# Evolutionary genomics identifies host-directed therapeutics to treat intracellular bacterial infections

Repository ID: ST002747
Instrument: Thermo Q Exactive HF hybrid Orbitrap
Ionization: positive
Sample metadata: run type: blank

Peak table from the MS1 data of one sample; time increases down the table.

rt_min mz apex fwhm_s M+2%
3.30 968.2291 1.0e5 2 -
3.30 310.3104 9.4e4 5 -
3.31 940.1970 2.5e5 2 -
3.31 428.4099 2.3e5 3 -
3.31 945.1524 2.0e5 2 -
3.31 981.2238 1.6e5 2 -
3.31 568.5301 9.8e4 6 -
3.31 399.3083 8.8e4 38 -
3.32 379.3183 1.1e5 2 -
3.32 342.3368 8.8e4 2 -
3.33 631.6221 8.2e4 8 -
3.34 489.3131 5.4e5 3 -
3.34 547.3662 5.4e5 3 -
3.34 534.3713 4.9e5 2 -
3.34 511.2952 3.1e5 3 -
3.34 506.3399 2.4e5 3 -
3.34 562.4023 1.5e5 3 -
3.34 533.3502 8.6e4 2 -
3.34 470.8618 1.3e5 2 -
3.34 435.4200 8.2e4 2 -
3.35 725.3245 7.7e4 3 -
3.36 657.2990 1.9e5 3 -
3.36 662.2542 1.9e5 2 -
3.36 685.3299 9.1e4 2 -
3.36 637.5600 8.1e4 23 -
3.36 577.4473 3.7e5 3 -
3.36 339.3259 2.0e5 2 -
3.36 298.3104 1.2e5 2 -
3.36 1136.8606 1.1e5 3 -
3.36 552.4832 9.4e4 5 -
3.37 810.5512 8.0e4 4 -
3.38 301.7893 1.2e5 4 -
3.38 655.2828 5.7e5 3 -
3.38 683.3147 2.6e5 3 -
3.38 660.2383 2.6e5 3 -
3.38 725.3604 1.2e5 3 -
3.38 627.2518 1.1e5 2 -
3.38 656.2279 9.9e4 2 -
3.38 739.3765 9.8e4 2 -
3.38 374.3630 8.7e4 35 -
